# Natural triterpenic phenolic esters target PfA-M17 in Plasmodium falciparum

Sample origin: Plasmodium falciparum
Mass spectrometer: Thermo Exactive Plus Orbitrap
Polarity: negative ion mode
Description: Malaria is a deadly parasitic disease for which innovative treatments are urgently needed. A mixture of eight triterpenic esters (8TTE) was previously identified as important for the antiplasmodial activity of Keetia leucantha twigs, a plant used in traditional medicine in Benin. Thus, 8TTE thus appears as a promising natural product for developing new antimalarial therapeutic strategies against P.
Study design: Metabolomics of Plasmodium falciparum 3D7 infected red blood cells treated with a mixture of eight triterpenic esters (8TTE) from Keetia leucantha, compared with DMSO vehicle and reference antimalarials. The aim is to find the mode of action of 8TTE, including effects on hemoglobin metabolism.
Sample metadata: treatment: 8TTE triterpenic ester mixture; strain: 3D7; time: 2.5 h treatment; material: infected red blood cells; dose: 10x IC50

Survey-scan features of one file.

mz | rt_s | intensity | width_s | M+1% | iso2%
522.353 | 1150 | 5.5e5 | 11 | - | -
303.228 | 1150 | 5.0e5 | 4 | - | -
613.405 | 1150 | 3.9e6 | 4 | 35 | -
355.223 | 1150 | 2.3e6 | 12 | 18 | -
313.212 | 1150 | 2.1e6 | 10 | 20 | -
351.264 | 1150 | 2.0e6 | 6 | 21 | -
370.222 | 1150 | 1.3e6 | 15 | - | -
358.259 | 1150 | 8.8e5 | 8 | - | -
573.410 | 1150 | 8.2e5 | 4 | - | -
591.400 | 1150 | 8.1e5 | 10 | - | -
664.452 | 1150 | 8.0e5 | 7 | 33 | -
582.410 | 1150 | 6.2e5 | 20 | - | -
585.411 | 1150 | 5.7e5 | 7 | - | -
280.227 | 1150 | 5.0e5 | 5 | - | -
296.177 | 1150 | 4.6e5 | 5 | - | -
636.494 | 1150 | 4.4e5 | 7 | - | -
596.426 | 1151 | 4.0e6 | 6 | 34 | -
577.384 | 1151 | 1.3e6 | 4 | 38 | -
610.405 | 1151 | 1.1e6 | 6 | 35 | -
252.196 | 1151 | 9.4e5 | 12 | - | -
251.176 | 1151 | 9.3e5 | 17 | - | -
483.724 | 1151 | 4.6e5 | 6 | - | -
592.395 | 1152 | 3.1e6 | 4 | 34 | -
648.457 | 1152 | 2.0e6 | 4 | 35 | -
318.227 | 1152 | 1.9e6 | 11 | 17 | -
612.421 | 1152 | 1.8e6 | 8 | 33 | -
594.410 | 1152 | 1.8e6 | 4 | 38 | -
552.400 | 1152 | 1.0e6 | 6 | 29 | -
525.353 | 1152 | 9.9e5 | 17 | - | -
555.400 | 1152 | 7.5e5 | 6 | - | -
556.431 | 1152 | 5.0e5 | 6 | - | -
255.171 | 1152 | 4.6e5 | 6 | - | -
649.441 | 1152 | 4.2e5 | 10 | - | -
606.411 | 1152 | 2.3e6 | 4 | 35 | -
607.395 | 1152 | 2.2e6 | 4 | 26 | -
970.470 | 1152 | 1.9e6 | 6 | 50 | 17
315.191 | 1152 | 1.8e6 | 5 | - | -
609.374 | 1152 | 1.7e6 | 5 | 35 | -
402.210 | 1152 | 1.4e6 | 5 | - | -
401.337 | 1152 | 9.6e5 | 11 | 26 | -
293.175 | 1152 | 9.2e5 | 6 | - | -
583.395 | 1152 | 8.3e5 | 7 | 38 | -
968.454 | 1152 | 7.5e5 | 10 | 54 | -
523.337 | 1152 | 7.1e5 | 6 | - | -
401.214 | 1152 | 6.7e5 | 5 | - | -
634.478 | 1152 | 5.8e5 | 5 | - | -
647.426 | 1152 | 5.5e5 | 3 | - | -
343.247 | 1152 | 4.8e5 | 2 | - | -
652.452 | 1152 | 4.8e5 | 9 | - | -
358.203 | 1153 | 1.9e6 | 6 | 25 | -
620.426 | 1153 | 6.9e5 | 6 | - | -
609.483 | 1153 | 6.1e5 | 4 | - | -
610.441 | 1153 | 1.8e6 | 4 | 32 | -
580.431 | 1153 | 1.7e6 | 4 | 35 | -
608.426 | 1153 | 8.9e5 | 6 | 36 | -
624.421 | 1153 | 7.7e5 | 6 | 34 | -
484.732 | 1153 | 6.1e5 | 6 | 54 | -
309.218 | 1154 | 4.1e6 | 6 | 18 | -
645.458 | 1154 | 3.0e6 | 4 | 37 | -
371.290 | 1154 | 2.8e6 | 5 | 20 | -
622.514 | 1154 | 1.3e6 | 4 | 38 | -
594.447 | 1154 | 1.2e6 | 4 | 27 | -
372.219 | 1154 | 1.2e6 | 6 | - | -
298.193 | 1154 | 9.1e5 | 2 | - | -
623.499 | 1154 | 6.0e5 | 4 | - | -
345.194 | 1154 | 5.5e5 | 6 | - | -
540.436 | 1154 | 5.5e5 | 5 | - | -
952.460 | 1154 | 5.1e5 | 4 | - | -
307.238 | 1154 | 5.1e5 | 6 | - | -
451.316 | 1154 | 4.6e5 | 5 | - | -
608.498 | 1154 | 4.2e5 | 3 | - | -
622.404 | 1154 | 4.1e5 | 10 | - | -
596.535 | 1154 | 3.7e6 | 3 | 41 | -
278.175 | 1154 | 3.0e6 | 6 | 21 | -
425.337 | 1154 | 2.5e6 | 5 | 27 | -
313.249 | 1154 | 2.3e6 | 4 | 17 | -
423.322 | 1154 | 2.2e6 | 11 | 25 | -
349.225 | 1154 | 1.4e6 | 4 | - | -
366.227 | 1154 | 1.3e6 | 16 | - | -
628.260 | 1154 | 1.1e6 | 6 | 79 | -
344.257 | 1154 | 8.4e5 | 5 | - | -
612.530 | 1154 | 8.2e5 | 4 | - | -
626.436 | 1154 | 7.5e5 | 7 | - | -
368.207 | 1154 | 7.0e5 | 7 | - | -
625.587 | 1154 | 6.7e5 | 3 | - | -
381.238 | 1154 | 6.5e5 | 20 | - | -
610.514 | 1154 | 5.7e5 | 3 | - | -
317.199 | 1154 | 5.6e5 | 3 | - | -
337.285 | 1154 | 5.6e5 | 12 | - | -
568.504 | 1154 | 5.5e5 | 6 | - | -
626.546 | 1154 | 4.9e5 | 3 | - | -
351.222 | 1154 | 4.8e5 | 4 | - | -
659.473 | 1154 | 4.6e5 | 3 | - | -
418.243 | 1154 | 4.3e5 | 4 | - | -
624.457 | 1154 | 4.1e5 | 8 | - | -
428.311 | 1155 | 2.4e6 | 6 | 24 | -
356.243 | 1155 | 2.3e6 | 17 | - | -
661.453 | 1155 | 2.2e6 | 5 | 40 | -
373.310 | 1155 | 2.1e6 | 4 | 19 | 80
313.165 | 1155 | 2.0e6 | 4 | - | -
